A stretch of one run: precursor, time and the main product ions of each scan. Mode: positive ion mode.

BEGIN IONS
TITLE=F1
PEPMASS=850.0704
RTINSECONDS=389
125.033 261
183.079 336
201.123 288
217.138 261
263.926 278
315.207 281
318.172 312
353.180 275
412.271 237
622.303 240
701.433 237
720.199 247
780.113 254
787.986 357
795.431 333
807.997 999
809.000 508
809.996 384
END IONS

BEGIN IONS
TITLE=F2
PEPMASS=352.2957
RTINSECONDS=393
95.095 147
125.005 128
184.072 999
185.071 105
211.032 87
219.102 84
221.229 78
264.267 166
265.276 87
299.818 70
309.128 53
311.825 118
317.220 108
330.823 112
335.292 112
343.305 216
END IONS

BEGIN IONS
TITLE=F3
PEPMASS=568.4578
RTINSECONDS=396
115.967 109
124.121 105
184.156 79
215.123 90
266.150 135
307.146 129
311.297 145
325.019 87
328.329 105
368.349 258
369.352 471
433.372 81
448.800 84
493.017 102
513.242 96
524.241 79
538.052 127
568.453 999
END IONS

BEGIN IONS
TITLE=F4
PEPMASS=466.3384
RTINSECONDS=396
104.108 150
149.029 151
155.011 168
184.842 92
207.081 158
209.126 107
294.316 999
295.002 118
310.951 148
339.220 159
340.157 125
341.327 140
392.289 141
421.360 115
423.301 89
443.072 136
448.318 118
464.311 62
END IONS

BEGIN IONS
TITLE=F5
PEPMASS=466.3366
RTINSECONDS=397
158.984 248
165.089 709
179.112 674
194.008 581
207.063 828
238.030 820
294.320 273
314.960 154
363.198 547
370.787 530
380.243 999
386.921 495
396.804 239
399.276 700
407.710 692
412.057 692
430.730 359
454.484 718
END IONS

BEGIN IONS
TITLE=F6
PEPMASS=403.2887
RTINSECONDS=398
169.102 463
184.078 500
201.165 573
209.119 544
228.905 624
250.953 624
273.988 580
293.220 580
302.228 477
311.240 815
312.237 580
312.903 639
377.995 999
380.757 433
381.912 514
381.947 602
387.983 808
400.297 441
END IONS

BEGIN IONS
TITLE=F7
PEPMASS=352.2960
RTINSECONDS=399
125.001 76
183.962 181
184.074 999
184.851 40
236.889 154
264.274 491
265.271 519
331.299 330
332.211 251
335.848 173
END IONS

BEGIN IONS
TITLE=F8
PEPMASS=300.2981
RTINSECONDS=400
83.090 973
111.123 461
139.969 640
151.152 487
216.886 615
217.882 581
233.909 512
234.889 632
253.891 999
259.056 529
264.265 649
271.931 939
276.155 444
283.154 572
283.259 777
284.264 794
285.282 939
298.739 299
END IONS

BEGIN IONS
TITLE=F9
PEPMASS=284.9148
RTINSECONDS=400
105.076 321
136.118 325
150.960 362
209.149 479
210.884 232
229.902 362
238.881 293
251.913 999
252.907 446
260.898 274
261.897 251
262.879 325
262.992 795
263.895 344
266.247 279
267.270 246
281.892 492
283.265 330
END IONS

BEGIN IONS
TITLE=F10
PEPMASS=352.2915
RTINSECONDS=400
97.105 353
128.060 123
184.074 999
193.192 148
208.212 263
212.921 153
224.170 210
236.238 248
256.827 266
263.114 258
264.272 813
265.273 411
313.297 125
315.889 146
335.220 258
343.284 304
350.202 87
END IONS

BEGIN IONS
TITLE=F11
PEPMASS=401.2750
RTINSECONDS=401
123.046 661
169.090 522
199.058 561
199.981 776
202.941 792
301.890 623
308.976 746
347.990 507
355.217 561
358.768 830
359.019 999
368.994 738
378.022 676
379.996 522
390.278 815
390.757 784
399.217 961
399.308 845
END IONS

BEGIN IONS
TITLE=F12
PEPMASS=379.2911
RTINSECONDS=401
121.106 338
123.081 211
133.099 403
175.017 192
217.163 204
227.141 330
234.904 273
241.059 288
243.210 192
245.199 246
259.259 277
262.243 327
269.236 357
287.237 999
288.255 258
305.874 261
343.215 307
377.321 207
END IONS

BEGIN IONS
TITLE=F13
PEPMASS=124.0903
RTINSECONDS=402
124.089 999
END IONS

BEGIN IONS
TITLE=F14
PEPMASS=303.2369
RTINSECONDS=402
107.088 999
109.100 598
112.094 793
135.113 784
167.107 906
192.953 579
205.085 625
219.884 700
223.135 766
233.148 747
247.169 532
248.883 616
257.185 747
261.864 691
261.892 569
262.020 569
265.265 766
299.674 691
END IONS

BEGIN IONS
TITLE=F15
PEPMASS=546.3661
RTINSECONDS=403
104.109 185
146.982 185
174.019 86
184.077 79
225.125 74
240.113 46
277.021 72
286.186 58
325.399 91
341.307 217
465.692 59
487.280 999
488.270 45
488.298 52
488.854 71
489.279 72
543.330 82
543.838 110
END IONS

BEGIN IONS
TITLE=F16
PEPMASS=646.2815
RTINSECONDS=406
184.068 167
199.157 209
226.013 289
289.991 150
305.979 190
312.019 165
345.998 129
428.674 129
494.402 200
503.738 146
511.068 129
525.364 303
584.273 129
609.331 195
644.014 181
644.058 155
644.458 183
646.276 999
END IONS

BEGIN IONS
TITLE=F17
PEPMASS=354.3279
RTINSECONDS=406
95.018 143
112.076 185
121.958 185
128.052 183
133.105 156
175.009 196
184.068 999
186.076 164
195.068 250
215.130 185
239.229 110
256.254 141
264.265 331
313.298 154
331.302 337
343.285 227
349.303 183
END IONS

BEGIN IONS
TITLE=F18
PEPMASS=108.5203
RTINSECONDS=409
87.987 152
90.949 704
97.011 476
98.016 999
END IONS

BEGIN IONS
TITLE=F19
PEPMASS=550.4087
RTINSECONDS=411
104.108 157
123.115 48
155.973 49
166.070 41
184.074 999
185.069 45
233.902 41
363.267 49
368.333 56
476.848 51
527.998 77
532.353 76
532.389 69
536.995 136
END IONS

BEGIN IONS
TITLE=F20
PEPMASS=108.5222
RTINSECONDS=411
86.504 176
89.210 77
91.994 448
95.508 360
97.515 479
98.014 976
99.673 54
99.755 214
100.512 999
107.022 387
END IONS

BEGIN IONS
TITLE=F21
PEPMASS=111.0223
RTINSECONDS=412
88.024 535
89.000 407
92.949 549
97.008 614
98.010 999
107.013 714
111.024 335
END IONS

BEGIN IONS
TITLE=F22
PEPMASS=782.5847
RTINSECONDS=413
184.074 999
361.348 47
456.465 58
473.288 49
486.345 59
496.337 54
600.513 46
673.304 53
780.527 72
780.562 61
782.574 314
END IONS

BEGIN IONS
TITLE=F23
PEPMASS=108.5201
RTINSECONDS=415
88.855 133
91.504 210
97.028 132
98.015 446
99.513 999
99.533 148
100.513 352
108.519 477
END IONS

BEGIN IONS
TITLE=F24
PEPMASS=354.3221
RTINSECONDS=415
115.964 167
131.092 250
147.106 185
174.061 226
184.074 999
186.986 197
191.014 151
253.099 167
258.977 181
265.276 212
309.143 177
329.156 218
331.155 287
331.312 187
332.302 301
343.788 191
351.232 195
354.323 602
END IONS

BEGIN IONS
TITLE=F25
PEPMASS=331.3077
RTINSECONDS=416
117.072 505
122.106 470
123.117 999
127.110 392
147.115 523
150.143 559
169.097 606
183.101 606
187.110 422
209.036 374
249.174 458
262.843 268
284.206 452
284.238 315
310.923 535
313.290 351
329.256 719
331.306 594
END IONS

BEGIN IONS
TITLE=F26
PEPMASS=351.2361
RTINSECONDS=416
109.104 193
159.105 267
179.035 246
184.076 999
199.027 187
230.045 44
264.270 406
293.235 299
309.125 74
327.153 139
329.166 365
330.174 187
END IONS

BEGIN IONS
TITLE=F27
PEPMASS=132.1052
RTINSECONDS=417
86.100 999
91.892 83
99.950 65
111.021 252
112.021 424
113.965 127
117.960 193
126.964 226
132.103 804
END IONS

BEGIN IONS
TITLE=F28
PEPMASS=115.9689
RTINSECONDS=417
115.965 999
END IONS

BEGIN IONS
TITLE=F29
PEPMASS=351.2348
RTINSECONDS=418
83.084 243
95.087 146
119.084 195
128.055 221
174.996 104
175.024 139
184.073 696
240.232 117
246.906 126
264.268 703
265.267 447
277.132 164
296.910 150
327.020 137
328.818 110
331.924 190
331.966 104
351.232 999
END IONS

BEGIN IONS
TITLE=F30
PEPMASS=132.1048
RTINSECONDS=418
86.099 839
111.025 192
115.965 136
132.105 999
END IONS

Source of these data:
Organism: Homo sapiens
Acquired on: maXis
Study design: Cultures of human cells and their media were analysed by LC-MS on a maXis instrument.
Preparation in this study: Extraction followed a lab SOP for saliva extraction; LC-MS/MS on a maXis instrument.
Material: cell culture
Method: maXis
Data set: Human cell cultures
Repository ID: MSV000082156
